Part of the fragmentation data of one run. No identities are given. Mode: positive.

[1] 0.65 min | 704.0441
351.8886[33]  582.0157[44]  602.0281[176]  622.0222[51]  644.0103[999]  645.0040[110]  646.0093[56]  678.0061[49]  685.9936[57]

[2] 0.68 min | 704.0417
269.0039[35]  359.0233[29]  539.9955[27]  582.0228[35]  602.0273[222]  622.0327[73]  644.0099[999]  645.0197[100]  646.0186[30]  683.9808[30]  685.9805[57]

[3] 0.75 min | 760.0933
139.0705[63]  140.0679[100]  450.8597[50]  540.0098[71]  602.0214[117]  644.0128[999]  645.0053[101]  676.9586[43]  677.9508[87]  695.9796[189]  721.9408[55]  739.9783[127]

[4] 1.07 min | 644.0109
209.9674[32]  326.6809[30]  393.9660[32]  415.9762[46]  437.9718[31]  455.9976[32]  501.9794[34]  517.9955[44]  538.0009[29]  582.0159[85]  597.9464[29]  602.0226[276]  603.0261[49]  639.9749[29]  641.5216[42]  644.0113[999]

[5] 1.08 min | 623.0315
289.9436[63]  290.9275[36]  291.9388[35]  331.9535[93]  351.9602[73]  353.9557[40]  393.9711[197]  395.9669[37]  413.9769[127]  415.9717[109]  455.9877[158]  457.9838[57]  475.9948[184]  477.9898[313]  478.9847[39]  540.0059[899]  541.0085[101]  558.0168[271]  559.0178[38]  623.0314[999]

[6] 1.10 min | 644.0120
311.9502[41]  455.9887[51]  459.9719[49]  477.9914[40]  517.9933[91]  518.0191[72]  519.9949[62]  562.0135[57]  582.0203[70]  599.0146[48]  602.0241[451]  603.0251[188]  637.9769[44]  644.0079[999]

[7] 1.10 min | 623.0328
269.9378[36]  289.9440[47]  331.9543[92]  351.9612[70]  353.9553[38]  393.9705[181]  413.9778[121]  415.9731[126]  455.9876[174]  457.9838[47]  475.9937[182]  477.9898[358]  478.9868[50]  540.0067[902]  541.0103[117]  558.0170[291]  623.0322[999]

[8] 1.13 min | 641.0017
478.0120[52]  517.9968[75]  540.0052[83]  562.0207[113]  582.0281[100]  583.0070[54]  602.0233[999]  603.0334[119]  604.0211[74]  637.9636[75]  640.9922[128]

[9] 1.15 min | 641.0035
517.9492[48]  582.0165[59]  602.0258[999]  603.0304[224]  604.0436[52]  640.9984[99]

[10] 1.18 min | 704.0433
259.9448[52]  348.9571[48]  582.0204[71]  583.0115[54]  602.0247[232]  644.0072[999]  645.0106[167]  646.0245[54]  685.9771[110]

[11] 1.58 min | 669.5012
540.0061[111]  602.0225[166]  622.0305[999]  623.0300[95]  640.9819[57]

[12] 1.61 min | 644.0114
263.0617[54]  286.9407[51]  312.9335[52]  332.0198[55]  540.0018[85]  577.3644[48]  582.0154[161]  602.0312[457]  603.0272[49]  617.9669[56]  637.9752[67]  644.0078[999]

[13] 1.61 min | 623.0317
269.9363[38]  289.9435[56]  331.9542[89]  351.9589[74]  353.9562[43]  393.9709[185]  413.9760[119]  415.9713[126]  455.9871[172]  457.9841[60]  475.9938[205]  477.9898[363]  478.9877[42]  540.0058[956]  541.0084[104]  558.0168[310]  559.0201[39]  623.0323[999]

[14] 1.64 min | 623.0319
289.9431[51]  331.9532[89]  333.9505[34]  351.9607[62]  353.9567[38]  373.9637[35]  393.9712[160]  413.9767[122]  415.9712[123]  455.9876[159]  457.9818[52]  475.9930[194]  477.9888[316]  478.9871[36]  540.0054[858]  541.0104[102]  558.0164[276]  559.0198[37]  623.0320[999]

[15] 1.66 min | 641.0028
195.0598[51]  308.0024[52]  518.0079[55]  582.0156[132]  602.0247[999]  603.0276[135]  619.9304[52]  641.0034[55]

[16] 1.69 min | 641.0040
458.0032[50]  518.0037[50]  539.9993[114]  582.0179[99]  602.0200[999]  603.0228[137]  640.9973[135]

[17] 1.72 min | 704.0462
305.8795[63]  497.9777[63]  582.0213[83]  583.0219[51]  602.0217[405]  603.0223[44]  622.0284[50]  644.0140[999]  645.0099[228]  685.9817[86]

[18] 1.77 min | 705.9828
582.0185[102]  602.0255[360]  603.0220[73]  622.0535[53]  644.0137[999]  645.0177[240]  685.9708[49]  705.9881[559]

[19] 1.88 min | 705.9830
518.0277[28]  583.0574[40]  602.0258[230]  644.0126[999]  645.0157[135]  646.0044[35]  685.9924[63]  686.9817[33]  705.9782[378]

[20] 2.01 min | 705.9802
152.0571[32]  190.9729[32]  380.9664[38]  559.6902[33]  582.0190[98]  602.0251[263]  622.0349[61]  644.0110[999]  645.0155[129]  646.0189[32]  686.0098[37]  705.9814[298]

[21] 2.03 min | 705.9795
248.9781[33]  378.8331[38]  444.0343[51]  519.9995[42]  582.0157[34]  602.0211[281]  603.0338[55]  617.9578[36]  622.0253[78]  644.0109[999]  645.0096[115]  657.9777[39]  685.9868[70]  705.9809[369]

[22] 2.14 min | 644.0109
226.9774[40]  232.9260[46]  280.9796[51]  352.9411[45]  376.8088[38]  393.9647[47]  455.9913[59]  469.9886[45]  518.0063[46]  521.0050[46]  538.0442[61]  540.0093[97]  542.0039[64]  582.0124[184]  602.0241[427]  603.0283[53]  640.9793[39]  644.0104[999]

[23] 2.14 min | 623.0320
287.9459[45]  289.9438[61]  331.9537[96]  349.9619[36]  351.9613[68]  353.9533[47]  393.9710[205]  395.9666[36]  413.9759[137]  415.9731[131]  455.9883[171]  457.9814[55]  475.9938[196]  477.9896[329]  478.9922[35]  540.0063[940]  541.0097[107]  558.0163[299]  623.0315[999]

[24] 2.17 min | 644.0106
188.9597[50]  245.9431[46]  246.9885[45]  249.9597[46]  290.9276[71]  352.9467[54]  380.1001[46]  415.9807[45]  452.7008[50]  455.9834[51]  506.8539[53]  518.0115[154]  539.9924[48]  582.0109[83]  601.9754[81]  602.0231[539]  603.0435[70]  603.1133[48]  637.9792[85]  644.0109[999]

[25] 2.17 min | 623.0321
269.9380[40]  289.9434[55]  331.9537[85]  351.9617[66]  353.9553[45]  393.9711[180]  413.9769[108]  415.9727[131]  455.9871[155]  457.9814[55]  475.9946[193]  477.9897[346]  540.0063[892]  541.0093[106]  558.0172[289]  623.0327[999]

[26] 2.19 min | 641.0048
478.0036[60]  517.9894[57]  540.0095[75]  542.0151[57]  562.0137[55]  582.0303[75]  602.0240[999]  603.0248[114]  603.0484[137]  640.9955[140]

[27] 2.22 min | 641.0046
431.1480[36]  538.0173[51]  539.9975[41]  583.0212[62]  602.0226[999]  603.0391[190]  633.0027[57]

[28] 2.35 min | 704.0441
102.9710[38]  121.0005[44]  344.8522[38]  538.7394[43]  563.9288[39]  602.0273[367]  603.0289[56]  644.0110[999]  645.0231[90]  646.0142[70]  678.0129[38]

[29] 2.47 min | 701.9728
582.0015[46]  587.7853[43]  598.7868[44]  602.0377[154]  644.0129[999]  645.0153[174]  646.0208[43]

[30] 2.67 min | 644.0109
148.9687[54]  167.9356[56]  265.9407[54]  273.1406[55]  290.9851[50]  311.9511[62]  314.8800[50]  393.9735[60]  518.0314[51]  538.0044[59]  540.0111[78]  562.0148[66]  582.0167[160]  602.0209[889]  603.0206[75]  637.9685[89]  644.0117[999]

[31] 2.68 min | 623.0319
289.9438[61]  331.9546[114]  351.9597[88]  353.9554[40]  393.9707[202]  413.9771[119]  415.9716[122]  455.9879[177]  457.9839[50]  475.9945[178]  477.9901[324]  478.9875[37]  540.0059[916]  541.0090[101]  558.0164[320]  623.0313[999]

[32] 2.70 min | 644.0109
184.0730[50]  288.9886[56]  309.9439[55]  422.7034[52]  455.9841[64]  499.9901[52]  517.9991[89]  582.0016[92]  582.0414[64]  602.0231[524]  603.0265[66]  619.9471[113]  622.0117[54]  637.9714[54]  639.9730[89]  642.4827[65]  644.0108[999]

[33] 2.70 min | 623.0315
287.9478[42]  289.9422[62]  331.9532[94]  351.9595[78]  353.9556[39]  393.9706[194]  413.9771[121]  415.9713[102]  455.9872[178]  457.9814[58]  475.9931[203]  477.9887[363]  478.9876[36]  540.0059[937]  541.0089[116]  558.0168[288]  623.0316[999]

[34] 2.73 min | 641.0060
539.9855[51]  540.0125[55]  563.0019[35]  602.0208[999]  603.0303[92]  604.0119[41]  622.0273[65]

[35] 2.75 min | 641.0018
270.9591[49]  518.0056[41]  540.0332[70]  541.0227[41]  563.0130[50]  582.0200[124]  602.0242[999]  603.0240[117]  606.0271[43]  622.0267[41]  631.0008[43]  641.0066[117]

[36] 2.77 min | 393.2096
129.4794[56]  149.0247[88]  249.4700[50]  279.4833[52]  280.4792[64]  307.1991[51]  393.2093[999]

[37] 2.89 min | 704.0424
504.1370[38]  582.0169[52]  602.0147[287]  603.0272[47]  644.0091[999]  645.0123[137]  685.9811[66]

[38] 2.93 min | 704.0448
138.0621[55]  155.0113[47]  178.9188[65]  300.9757[46]  435.0194[45]  582.0173[47]  602.0169[192]  622.0185[98]  644.0087[999]  645.0138[129]  677.9883[58]  679.9788[45]

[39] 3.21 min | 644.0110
127.0909[51]  169.1245[51]  215.0318[51]  270.8958[54]  275.9352[57]  304.9955[50]  322.0523[48]  391.9722[58]  415.9687[52]  441.0056[50]  460.9800[60]  520.0349[49]  540.0015[106]  582.0314[63]  602.0209[538]  603.0169[70]  604.0354[54]  617.9715[78]  637.9753[57]  641.0111[78]  644.0082[999]

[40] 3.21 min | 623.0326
289.9421[47]  331.9546[96]  351.9597[70]  353.9556[44]  393.9699[186]  395.9654[40]  413.9764[127]  415.9724[115]  455.9876[168]  457.9836[53]  475.9943[176]  477.9897[343]  478.9890[42]  540.0062[897]  541.0084[116]  558.0151[318]  623.0319[999]

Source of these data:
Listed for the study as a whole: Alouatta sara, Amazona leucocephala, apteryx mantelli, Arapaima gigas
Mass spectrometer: maXis
Method: positive ESI, C18, maXis qTOF
Dataset: BileAcid - AnimalExtracts 88 positive
